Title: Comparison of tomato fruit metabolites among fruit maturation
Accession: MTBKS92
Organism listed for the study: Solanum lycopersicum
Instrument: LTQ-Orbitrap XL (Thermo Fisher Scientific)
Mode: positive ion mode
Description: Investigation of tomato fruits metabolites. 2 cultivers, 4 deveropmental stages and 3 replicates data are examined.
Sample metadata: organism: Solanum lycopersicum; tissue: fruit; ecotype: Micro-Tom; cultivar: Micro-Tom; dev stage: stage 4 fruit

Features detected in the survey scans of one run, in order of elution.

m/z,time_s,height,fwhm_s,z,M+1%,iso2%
495.217,1370,4.7e4,10,-,-,-
1005.397,1370,4.4e4,10,-,-,-
933.469,1370,4.2e4,12,1,52,-
429.300,1372,2.4e5,10,1,31,-
789.427,1372,2.1e5,10,1,49,12
771.416,1372,1.2e5,10,1,41,-
447.310,1372,1.1e5,10,1,22,-
105.720,1372,1.0e5,10,-,-,-
609.363,1372,6.2e4,10,1,38,-
627.374,1372,5.8e4,12,1,36,-
726.318,1372,5.7e4,12,-,-,-
105.832,1372,4.6e4,10,-,-,-
618.312,1372,4.2e4,18,1,29,-
634.395,1372,3.9e4,15,-,-,-
596.415,1374,4.9e4,11,-,-,-
535.299,1374,3.9e4,11,2,60,-
1034.553,1376,2.5e5,11,1,59,19
416.352,1376,1.6e5,11,1,30,-
896.464,1376,1.3e5,13,1,51,17
771.370,1376,8.0e4,11,2,78,-
549.278,1376,7.3e4,9,2,44,-
1052.564,1376,5.7e4,11,1,64,-
183.102,1376,5.2e4,1372,-,-,-
211.133,1376,3.9e4,301,-,-,-
624.374,1378,8.4e4,14,1,37,-
606.364,1379,9.8e4,10,1,34,-
903.256,1379,8.8e4,10,1,45,-
740.458,1381,6.9e4,12,1,46,-
679.317,1383,5.5e4,10,-,-,-
665.326,1383,4.6e4,13,2,94,-
235.175,1383,4.4e4,36,-,-,-
235.186,1383,4.0e4,32,-,-,-
723.262,1384,6.2e4,11,1,35,-
359.126,1384,5.8e4,10,2,29,-
732.209,1384,4.8e4,11,-,-,-
733.216,1384,4.0e4,10,1,42,-
695.292,1386,1.2e5,23,1,39,-
538.218,1386,9.9e4,21,-,-,-
677.282,1386,6.9e4,21,-,-,-
367.112,1386,6.6e4,11,2,45,-
1083.558,1386,6.1e4,8,1,41,-
517.134,1386,5.5e4,11,-,-,-
636.323,1388,1.9e5,10,2,63,-
798.464,1388,1.4e5,12,1,55,-
873.245,1388,7.4e4,10,1,39,-
1028.506,1389,7.1e4,14,1,49,-
549.197,1389,6.3e4,12,1,27,-
430.171,1391,1.7e5,12,1,18,-
802.277,1391,5.3e4,9,-,-,-
163.133,1391,5.2e4,419,-,-,-
909.303,1393,7.0e4,11,1,47,-
659.271,1393,6.0e4,15,1,40,-
474.358,1395,3.3e5,11,1,32,-
1110.570,1395,1.6e5,11,1,53,17
1092.559,1395,7.1e4,11,1,47,-
465.756,1395,6.1e4,11,-,-,-
569.312,1395,6.0e4,11,2,58,-
546.783,1395,4.9e4,11,2,52,-
693.277,1397,5.8e4,13,1,49,-
104.167,1397,5.2e4,9,-,-,-
813.245,1398,6.7e4,10,1,28,-
714.318,1398,5.0e4,12,1,27,-
951.313,1398,4.2e4,10,1,53,-
590.405,1400,3.3e5,14,1,36,8
532.293,1400,3.1e5,14,2,57,-
141.959,1400,8.8e4,263,-,-,-
428.352,1400,6.4e4,10,-,-,-
667.341,1400,4.3e4,10,2,68,-
546.309,1400,4.3e4,14,2,58,-
182.985,1402,1.0e5,263,-,-,-
167.013,1402,4.6e4,223,-,-,-
155.107,1404,5.5e4,440,-,-,-
772.266,1404,4.7e4,10,-,-,-
442.280,1406,6.1e4,14,-,-,-
612.323,1406,4.8e4,12,-,-,-
607.320,1408,1.1e5,17,2,67,-
598.807,1408,6.2e4,14,2,62,-
416.352,1408,4.3e4,17,1,26,-
923.282,1412,1.5e5,10,1,50,13
871.469,1412,7.6e4,10,1,52,-
672.825,1412,6.3e4,12,2,103,-
690.344,1414,1.4e5,10,2,60,-
889.479,1414,1.3e5,10,1,41,-
906.506,1414,9.6e4,10,1,35,-
1362.654,1414,9.2e4,10,1,59,24
727.426,1414,7.0e4,10,1,41,-
709.416,1414,6.7e4,10,1,36,-
1044.537,1414,4.2e4,10,1,35,-
847.229,1416,2.3e5,12,1,49,11
147.031,1416,8.6e4,262,-,-,-
610.395,1416,4.9e4,12,-,-,-
177.034,1416,4.7e4,262,-,-,-
198.913,1416,3.8e4,8,-,-,-
501.139,1420,3.6e5,12,1,30,-
483.128,1420,2.0e5,12,1,28,-
608.268,1422,8.7e4,224,-,-,-
431.315,1424,7.7e4,15,1,25,-
624.265,1424,5.0e4,12,-,-,-
672.380,1424,4.4e4,13,1,33,-
1227.601,1425,6.0e4,14,1,72,36
638.281,1427,2.9e5,12,1,40,-
622.817,1427,8.0e4,16,2,57,-
394.207,1429,1.4e5,16,1,27,-
1098.569,1429,3.8e4,10,-,-,-
158.003,1431,1.8e5,267,-,-,-
533.283,1431,1.0e5,47,2,57,-
198.917,1431,4.2e4,21,-,-,-
680.437,1433,3.1e5,12,1,46,-
577.309,1433,2.2e5,12,2,80,-
1136.585,1433,9.0e4,12,1,52,22
858.245,1433,8.9e4,12,1,61,-
841.218,1433,6.0e4,10,-,-,-
518.384,1433,5.1e4,12,1,28,-
378.044,1433,4.2e4,34,-,-,-
442.280,1435,6.2e4,13,1,22,-
1043.580,1435,5.1e4,10,-,-,-
304.157,1439,9.5e4,13,-,-,-
753.398,1439,5.6e4,13,1,43,-
395.294,1439,5.3e4,9,-,-,-
1043.509,1439,4.3e4,11,-,-,-
904.489,1441,2.3e5,11,1,53,-
1360.637,1441,2.2e5,11,1,61,-
689.335,1441,1.6e5,9,2,63,-
575.357,1441,1.4e5,11,1,30,-
869.452,1441,9.2e4,9,1,40,-
413.304,1441,9.1e4,9,1,27,-
342.133,1441,8.6e4,11,-,-,-
742.436,1441,7.8e4,9,1,35,-
534.291,1443,2.6e5,11,2,51,-
969.397,1443,7.4e4,9,1,32,-
432.347,1443,7.3e4,15,1,32,-
1049.536,1443,4.7e4,47,-,-,-
327.383,1443,4.4e4,9,-,-,-
614.327,1443,4.3e4,11,2,41,-
985.392,1443,4.0e4,11,-,-,-
331.205,1447,3.1e5,11,1,15,-
842.490,1447,1.8e5,10,1,43,-
658.336,1448,2.6e5,11,2,60,-
819.415,1448,7.0e4,266,-,-,-
682.838,1450,2.0e5,12,2,87,-
1347.644,1450,5.8e4,14,1,82,-
729.442,1452,2.5e5,12,1,48,7
1365.673,1452,1.2e5,10,1,41,-
908.524,1452,6.5e4,8,1,50,-
952.512,1454,2.3e5,12,1,51,14
624.323,1454,2.1e5,10,2,68,-
1230.612,1454,1.6e5,10,1,66,-
903.495,1454,1.4e5,19,1,44,-
593.368,1454,1.0e5,12,1,34,-
688.838,1454,9.0e4,19,-,-,-
741.442,1454,6.5e4,14,1,52,-
431.316,1454,5.4e4,12,-,-,-
755.422,1454,4.9e4,10,-,-,-
1195.574,1454,4.5e4,23,1,57,-
1048.532,1456,7.2e4,53,-,-,-
672.825,1456,6.5e4,30,-,-,-
901.480,1456,3.9e4,16,1,53,-
592.384,1458,1.5e5,55,1,44,-
388.175,1458,5.9e4,12,-,-,-
125.986,1458,5.2e4,230,-,-,-
344.149,1460,1.5e5,14,1,16,-
1054.507,1460,7.8e4,10,1,52,-
652.405,1462,3.6e5,10,1,34,-
563.293,1462,2.9e5,10,2,46,-
490.353,1462,1.2e5,12,1,32,-
1327.617,1462,1.1e5,26,1,59,-
673.327,1462,4.7e4,30,-,-,-
1108.554,1462,4.5e4,10,1,66,-
744.453,1464,3.5e5,13,1,37,9
577.373,1464,2.3e5,13,1,38,-
709.416,1464,1.9e5,15,1,37,-
1033.522,1464,1.3e5,13,1,50,-
595.384,1464,1.3e5,13,1,31,-
692.290,1464,1.1e5,13,2,71,-
700.277,1464,1.1e5,11,2,77,-
397.310,1464,8.3e4,13,-,-,-
525.778,1464,8.2e4,13,2,47,-
619.208,1464,8.0e4,26,1,25,-
739.426,1464,7.4e4,15,1,42,-
693.276,1464,7.4e4,13,1,37,-
100.723,1464,7.2e4,11,-,-,-
659.271,1464,6.1e4,10,-,-,-
755.365,1464,5.2e4,11,2,111,-
1363.156,1464,5.0e4,9,-,-,-
684.302,1464,4.6e4,11,2,68,-
692.821,1464,4.5e4,11,-,-,-
708.286,1464,4.1e4,13,2,134,-
1345.628,1464,4.0e4,11,1,60,-
600.804,1464,4.0e4,9,2,53,-
703.813,1464,3.9e4,13,2,79,-
884.845,1464,3.9e4,11,-,-,-
1197.590,1467,7.5e4,19,1,57,22
318.191,1467,4.7e4,244,-,-,-
884.594,1467,4.4e4,9,-,-,-
1232.625,1469,4.3e4,28,1,59,-
608.416,1471,1.0e5,10,1,30,-
1064.564,1471,8.5e4,10,1,45,27
526.785,1471,8.1e4,22,2,53,-
607.812,1471,5.8e4,19,2,60,-
198.918,1471,4.2e4,28,-,-,-
327.384,1471,3.9e4,14,-,-,-
541.299,1473,8.3e4,12,2,64,-
141.091,1473,4.9e4,642,-,-,-
874.488,1475,2.1e5,26,-,-,-
1329.633,1475,1.9e5,26,1,66,29
712.435,1475,5.0e4,30,1,27,-
683.846,1477,2.7e5,12,2,67,-
731.458,1477,2.5e5,10,1,33,9
624.208,1477,7.6e4,12,1,30,-
1366.681,1477,7.4e4,16,1,60,-
720.344,1477,4.7e4,18,1,40,-
692.354,1477,4.6e4,22,-,-,-
1349.659,1477,4.2e4,10,1,76,-
1044.501,1479,9.3e4,14,1,59,-
588.353,1479,9.0e4,12,1,36,-
900.495,1479,5.7e4,12,1,51,-
531.267,1479,5.1e4,10,-,-,-
711.432,1481,1.3e5,24,-,-,-
875.491,1481,6.5e4,24,1,29,-
673.833,1483,2.7e5,22,2,77,-
638.281,1483,6.8e4,10,1,27,-
498.291,1483,4.9e4,14,-,-,-
1044.537,1483,4.1e4,10,1,59,-
531.286,1483,4.0e4,12,2,55,-
588.389,1483,3.8e4,10,1,30,-
521.129,1485,2.0e5,13,1,27,-
758.381,1485,1.2e5,19,1,40,-
923.867,1486,2.0e5,11,1,14,-
923.617,1486,1.8e5,11,2,95,-
924.368,1486,1.0e5,13,1,19,-
923.366,1486,9.0e4,11,-,-,-
1028.507,1488,4.0e4,10,-,-,-
1032.538,1490,2.9e5,12,1,60,-
113.964,1490,4.8e4,263,-,-,-
525.285,1492,3.1e5,10,2,44,-
818.412,1492,1.7e5,465,2,88,-
414.336,1492,5.9e4,10,-,-,-
969.398,1494,5.2e4,12,1,54,-
985.393,1494,4.2e4,20,1,56,-
1091.891,1494,4.0e4,12,-,-,-
198.915,1494,3.8e4,16,-,-,-
607.320,1496,2.7e5,14,2,54,-
1090.317,1496,1.9e5,12,-,-,-
1017.630,1496,1.8e5,8,-,-,-
588.265,1496,1.7e5,12,1,27,-
1017.964,1496,1.6e5,8,-,-,-
954.279,1496,1.5e5,10,-,-,-
1174.110,1496,1.2e5,6,-,-,-
954.341,1496,1.1e5,10,-,-,-
1090.604,1496,9.9e4,10,-,-,-
1174.265,1496,9.9e4,10,-,-,-
1017.563,1496,9.9e4,10,3,145,-
898.263,1496,8.2e4,10,-,-,-
1018.031,1496,8.0e4,16,-,-,-
1090.747,1496,7.5e4,10,-,-,-
1090.174,1496,7.3e4,12,2,118,-
1091.819,1496,6.4e4,12,-,-,-
1175.497,1496,6.4e4,16,-,-,-
954.404,1496,6.1e4,14,-,-,-
954.529,1496,6.1e4,12,-,-,-
898.144,1496,5.6e4,6,-,-,-
1273.372,1496,4.6e4,10,-,-,-
1094.178,1496,4.2e4,12,-,-,-
1272.120,1496,4.1e4,12,-,-,-
1017.764,1498,2.5e5,8,-,-,-
1017.697,1498,1.9e5,12,-,-,-
1090.388,1498,1.8e5,10,-,-,-
1090.460,1498,1.7e5,12,1,26,-
1096.554,1498,1.7e5,12,1,58,-
1090.245,1498,1.4e5,12,-,-,-
954.154,1498,1.1e5,10,-,-,-
1091.605,1498,1.1e5,12,-,-,-
1174.188,1498,9.1e4,16,-,-,-
1018.165,1498,8.8e4,8,-,-,-
1271.953,1498,8.7e4,8,-,-,-
1173.956,1498,8.6e4,12,-,-,-
899.464,1498,8.3e4,12,1,45,-
1174.420,1498,7.8e4,10,1,102,-
1018.097,1498,6.9e4,10,-,-,-
1271.869,1498,6.8e4,10,-,-,-
1017.495,1498,6.8e4,10,-,-,-
413.305,1498,6.8e4,12,-,-,-
570.301,1498,6.3e4,8,-,-,-
575.358,1498,6.3e4,8,-,-,-
898.322,1498,5.3e4,10,-,-,-
1273.288,1498,4.9e4,16,-,-,-
1274.791,1498,4.7e4,12,-,-,-
1276.208,1498,4.2e4,12,-,-,-
1017.830,1500,2.6e5,8,-,-,-
1090.532,1500,1.5e5,12,1,54,-
954.216,1500,1.1e5,14,-,-,-
898.204,1500,7.5e4,14,-,-,-
1174.342,1500,7.5e4,16,-,-,-
666.421,1500,6.2e4,12,1,38,-
1174.573,1500,6.0e4,10,1,86,-
834.407,1500,5.6e4,126,-,-,-
1175.806,1500,5.4e4,12,-,-,-
1276.293,1500,4.1e4,14,-,-,-
1177.039,1500,3.9e4,14,-,-,-
1099.071,1502,1.0e5,9,-,-,-
954.467,1502,6.6e4,16,-,-,-
560.248,1502,5.4e4,13,2,62,-
118.282,1502,5.1e4,11,-,-,-
540.783,1502,4.1e4,9,-,-,-
1091.676,1502,3.9e4,13,-,-,-
558.725,1502,3.9e4,8,-,-,-
577.373,1504,3.0e5,13,1,40,-
118.171,1504,1.1e5,13,-,-,-
559.229,1504,6.6e4,13,-,-,-
122.064,1504,6.1e4,13,-,-,-
554.252,1504,5.2e4,13,-,-,-
1072.548,1504,4.3e4,9,2,90,-
1083.559,1507,1.5e5,13,1,60,19
819.365,1507,3.9e4,9,-,-,-
562.286,1509,1.1e5,16,2,82,-
597.400,1509,1.0e5,13,1,34,-
759.453,1509,9.9e4,15,1,42,-
1106.538,1509,9.9e4,16,1,66,25
900.495,1509,8.1e4,13,-,-,-
636.411,1511,3.2e5,12,1,39,-
555.296,1511,1.9e5,12,2,52,-
1092.558,1511,1.4e5,12,1,54,20
592.314,1511,1.3e5,12,2,76,-
1035.538,1511,8.1e4,15,1,58,-
488.337,1511,7.8e4,18,1,32,-
541.299,1511,7.4e4,10,2,72,-
988.423,1511,5.7e4,10,1,42,-
371.316,1511,5.5e4,453,-,-,-
474.358,1511,5.2e4,12,-,-,-
431.315,1517,7.2e4,11,-,-,-
526.293,1517,4.8e4,8,-,-,-
748.302,1518,1.2e5,11,1,50,-
758.381,1520,1.1e5,10,1,26,-
694.292,1520,6.6e4,15,1,35,-
239.212,1520,6.1e4,13,-,-,-
532.294,1520,4.9e4,7,-,-,-
542.794,1520,4.7e4,13,-,-,-
559.733,1522,2.1e5,23,-,-,-
415.321,1522,2.0e5,12,1,31,-
901.479,1522,2.0e5,11,1,51,-
560.739,1522,1.6e5,23,1,15,-
590.405,1522,6.0e4,9,-,-,-
388.175,1522,5.2e4,20,-,-,-
327.390,1522,5.0e4,12,-,-,-
774.463,1522,4.6e4,9,-,-,-
464.230,1522,4.2e4,28,-,-,-
1073.053,1522,3.8e4,16,-,-,-
561.256,1523,2.5e5,26,2,60,-
1100.079,1523,2.5e5,9,-,-,-
1082.058,1523,1.1e5,10,-,-,-
583.240,1523,7.9e4,28,1,38,-
1097.533,1523,6.9e4,19,2,101,-
1100.621,1523,5.7e4,21,-,-,-
595.384,1523,4.3e4,6,-,-,-
122.288,1525,3.5e5,23,-,-,-
122.399,1525,2.1e5,21,-,-,-
122.343,1525,1.6e5,16,-,-,-
327.397,1525,7.8e4,15,-,-,-
1093.510,1525,7.8e4,7,-,-,-
575.755,1525,7.4e4,24,-,-,-
984.519,1525,7.2e4,9,2,111,-
1065.042,1525,6.6e4,9,-,-,-
578.102,1525,5.0e4,21,-,-,-
189.744,1525,4.7e4,13,-,-,-
626.279,1525,4.7e4,170,-,-,-
189.731,1525,4.6e4,19,-,-,-
113.132,1525,4.6e4,104,-,-,-
1066.692,1525,4.5e4,11,-,-,-
189.737,1525,4.4e4,15,-,-,-
1104.595,1525,4.2e4,16,-,-,-
1102.534,1525,3.9e4,16,-,-,-
376.233,1525,3.8e4,140,-,-,-
163.060,1526,3.4e5,24,1,7,-
1083.065,1526,1.6e5,15,1,87,-
119.452,1526,1.5e5,13,-,-,-
266.388,1526,1.4e5,13,2,18,-
993.034,1526,1.0e5,11,2,95,-
487.166,1526,9.1e4,24,-,-,-
266.638,1526,7.5e4,13,-,-,-
417.336,1526,7.5e4,19,1,24,-
100.389,1526,7.2e4,15,-,-,-
198.920,1526,6.9e4,12,-,-,-
1073.548,1526,6.7e4,10,-,-,-
336.202,1526,5.2e4,50,-,-,-
1087.530,1526,5.0e4,13,2,94,-
1077.069,1526,4.8e4,13,-,-,-
578.219,1526,4.2e4,18,-,-,-
578.244,1526,4.2e4,9,-,-,-
578.050,1526,4.1e4,11,-,-,-
578.307,1526,4.1e4,8,-,-,-
578.089,1526,3.8e4,29,-,-,-
189.754,1526,3.8e4,19,-,-,-
533.277,1526,3.8e4,8,-,-,-
1092.071,1527,2.6e5,13,2,119,-
119.341,1527,2.0e5,13,-,-,-
1077.526,1527,8.4e4,13,2,111,-
460.272,1527,8.4e4,10,-,-,-
118.729,1527,8.2e4,10,-,-,-
198.916,1527,5.8e4,8,-,-,-
920.522,1527,5.0e4,15,1,61,-
